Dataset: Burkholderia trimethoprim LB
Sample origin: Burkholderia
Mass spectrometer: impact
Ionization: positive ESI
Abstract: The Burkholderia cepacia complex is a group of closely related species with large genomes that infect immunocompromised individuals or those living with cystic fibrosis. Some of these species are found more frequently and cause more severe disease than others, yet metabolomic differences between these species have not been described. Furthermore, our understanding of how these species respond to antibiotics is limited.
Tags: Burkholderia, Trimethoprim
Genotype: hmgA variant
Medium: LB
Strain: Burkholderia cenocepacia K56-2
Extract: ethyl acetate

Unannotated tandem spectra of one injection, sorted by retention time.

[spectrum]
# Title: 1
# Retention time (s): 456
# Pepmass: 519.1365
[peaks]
123.066 [35]
180.995 [21]
181.085 [9]
199.006 [8]
201.004 [77]
229.000 [10]
261.097 [8]
291.145 [100]
292.147 [13]
519.135 [93]

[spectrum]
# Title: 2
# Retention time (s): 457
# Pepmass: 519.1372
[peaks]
123.066 [30]
180.995 [24]
199.005 [7]
201.003 [91]
228.999 [11]
261.098 [8]
275.115 [7]
291.145 [100]
292.147 [17]
519.136 [94]

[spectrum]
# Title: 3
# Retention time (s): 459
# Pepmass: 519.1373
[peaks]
123.066 [33]
180.995 [20]
201.004 [89]
202.007 [9]
228.999 [11]
261.098 [8]
275.113 [7]
291.145 [100]
292.147 [17]
519.135 [87]

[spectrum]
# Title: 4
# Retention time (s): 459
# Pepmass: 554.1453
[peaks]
199.024 [21]
201.021 [17]
227.019 [18]
229.015 [11]
261.007 [20]
262.011 [20]
263.004 [29]
291.145 [100]
292.148 [61]
552.143 [35]

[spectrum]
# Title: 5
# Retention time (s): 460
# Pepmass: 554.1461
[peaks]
199.025 [23]
201.021 [15]
227.020 [19]
229.016 [12]
261.008 [23]
262.010 [17]
263.004 [29]
291.145 [100]
292.149 [54]
552.139 [39]

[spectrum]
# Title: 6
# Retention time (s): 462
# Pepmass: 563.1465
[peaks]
181.086 [87]
182.090 [11]
232.097 [17]
300.029 [18]
332.994 [5]
363.041 [77]
364.044 [14]
365.037 [7]
531.118 [11]
563.146 [100]

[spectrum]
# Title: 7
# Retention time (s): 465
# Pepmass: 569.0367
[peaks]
279.026 [22]
280.033 [46]
281.033 [9]
307.021 [23]
308.027 [13]
327.027 [13]
355.024 [100]
356.027 [14]
357.021 [10]
567.138 [9]

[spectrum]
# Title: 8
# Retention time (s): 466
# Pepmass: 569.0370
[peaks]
215.019 [7]
279.025 [22]
280.033 [45]
281.035 [7]
307.021 [21]
308.029 [13]
327.030 [12]
355.024 [100]
356.028 [17]
357.022 [12]

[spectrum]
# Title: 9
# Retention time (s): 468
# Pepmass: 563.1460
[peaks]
181.086 [100]
182.089 [9]
232.097 [19]
300.029 [17]
332.993 [5]
363.040 [89]
364.043 [14]
365.037 [10]
531.119 [10]
563.145 [81]

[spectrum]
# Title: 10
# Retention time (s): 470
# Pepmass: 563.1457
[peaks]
181.086 [100]
182.089 [10]
232.097 [16]
300.029 [17]
332.995 [4]
363.040 [88]
364.043 [17]
365.037 [9]
531.120 [10]
563.145 [77]

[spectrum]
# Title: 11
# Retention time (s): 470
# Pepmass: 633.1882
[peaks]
181.086 [49]
232.096 [8]
300.030 [12]
363.040 [38]
364.044 [9]
474.138 [19]
521.135 [11]
531.119 [12]
549.129 [13]
633.187 [100]

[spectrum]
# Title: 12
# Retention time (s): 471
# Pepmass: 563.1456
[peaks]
181.086 [100]
182.090 [9]
232.097 [17]
300.030 [16]
332.993 [5]
363.040 [85]
364.043 [17]
365.038 [9]
531.119 [11]
563.145 [81]

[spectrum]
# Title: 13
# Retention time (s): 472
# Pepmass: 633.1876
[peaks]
181.085 [49]
232.096 [11]
300.029 [14]
363.041 [35]
473.131 [9]
474.139 [16]
521.134 [12]
531.119 [15]
549.130 [11]
633.187 [100]

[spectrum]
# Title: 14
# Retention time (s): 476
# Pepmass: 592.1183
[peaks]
267.993 [27]
286.956 [100]
287.959 [12]
288.953 [14]
291.145 [51]
292.150 [8]
301.979 [23]
303.146 [9]
315.145 [12]
592.117 [91]

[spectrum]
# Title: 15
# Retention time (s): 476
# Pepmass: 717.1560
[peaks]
291.148 [5]
441.122 [18]
455.139 [35]
456.143 [14]
475.147 [9]
503.142 [62]
504.144 [16]
505.140 [6]
715.227 [6]
717.154 [100]

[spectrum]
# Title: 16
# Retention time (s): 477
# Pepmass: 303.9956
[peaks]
203.002 [21]
230.996 [31]
241.976 [24]
243.969 [32]
255.992 [17]
257.000 [26]
258.993 [27]
273.949 [28]
286.986 [36]
303.995 [100]

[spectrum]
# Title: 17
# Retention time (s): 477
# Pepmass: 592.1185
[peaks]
267.992 [31]
286.956 [100]
287.958 [12]
288.952 [14]
291.146 [50]
292.147 [7]
301.980 [20]
303.146 [10]
315.145 [10]
592.117 [85]

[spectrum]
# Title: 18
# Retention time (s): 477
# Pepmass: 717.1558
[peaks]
441.123 [18]
442.125 [6]
455.139 [41]
456.144 [13]
457.145 [5]
475.146 [12]
503.142 [69]
504.145 [19]
505.141 [6]
717.153 [100]

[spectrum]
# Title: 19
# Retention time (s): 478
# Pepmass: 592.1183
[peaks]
267.992 [28]
286.956 [100]
287.957 [14]
288.952 [13]
291.145 [48]
292.148 [8]
301.980 [23]
303.146 [15]
315.144 [10]
592.118 [84]

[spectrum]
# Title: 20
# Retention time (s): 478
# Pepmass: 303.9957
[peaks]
203.002 [15]
208.995 [14]
230.997 [29]
241.976 [16]
243.968 [21]
257.000 [20]
258.992 [20]
273.947 [25]
286.987 [35]
303.995 [100]

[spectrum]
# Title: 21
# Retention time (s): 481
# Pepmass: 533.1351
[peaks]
439.126 [5]
457.083 [8]
475.092 [3]
485.131 [14]
503.088 [27]
504.092 [6]
505.086 [4]
517.104 [9]
518.109 [4]
533.134 [100]

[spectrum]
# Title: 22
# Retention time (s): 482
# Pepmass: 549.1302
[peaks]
230.997 [7]
441.106 [6]
455.137 [6]
469.100 [10]
473.078 [8]
487.109 [7]
501.073 [20]
531.119 [16]
547.114 [16]
549.129 [100]

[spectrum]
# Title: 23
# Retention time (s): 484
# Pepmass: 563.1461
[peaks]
181.086 [68]
182.089 [7]
232.096 [14]
300.029 [15]
332.993 [4]
363.040 [77]
364.042 [16]
365.037 [9]
531.118 [14]
563.144 [100]

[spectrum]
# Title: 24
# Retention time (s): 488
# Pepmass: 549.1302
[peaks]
230.996 [6]
291.145 [13]
441.105 [9]
467.138 [8]
469.100 [7]
473.077 [6]
501.072 [14]
531.119 [12]
547.114 [20]
549.128 [100]

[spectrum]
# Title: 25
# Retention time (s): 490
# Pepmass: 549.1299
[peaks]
230.996 [9]
261.007 [7]
291.145 [17]
441.107 [10]
467.137 [12]
469.099 [8]
501.073 [13]
531.118 [11]
547.114 [21]
549.128 [100]

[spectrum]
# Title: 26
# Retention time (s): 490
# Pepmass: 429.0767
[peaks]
169.076 [100]
170.079 [10]
199.024 [33]
211.996 [21]
213.002 [6]
227.020 [21]
245.983 [14]
261.007 [63]
262.010 [7]
429.076 [26]

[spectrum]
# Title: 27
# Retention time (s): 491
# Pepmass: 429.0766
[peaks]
169.076 [100]
170.079 [12]
199.025 [38]
211.996 [21]
213.002 [6]
227.020 [26]
245.984 [18]
261.007 [58]
262.010 [7]
429.076 [29]

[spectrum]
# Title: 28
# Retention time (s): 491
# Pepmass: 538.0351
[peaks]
199.024 [31]
211.996 [12]
213.003 [5]
227.020 [28]
245.985 [12]
261.008 [100]
262.010 [11]
263.004 [11]
278.035 [5]
538.034 [16]

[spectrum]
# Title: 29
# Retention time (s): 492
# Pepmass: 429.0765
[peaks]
169.076 [100]
170.079 [11]
199.025 [46]
211.996 [27]
213.003 [8]
227.020 [31]
245.984 [18]
261.007 [58]
262.010 [6]
429.076 [23]

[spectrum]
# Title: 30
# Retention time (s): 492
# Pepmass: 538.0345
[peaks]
199.024 [36]
211.996 [15]
213.003 [6]
214.010 [4]
227.020 [31]
245.984 [13]
261.007 [100]
262.010 [12]
263.004 [10]
538.035 [14]
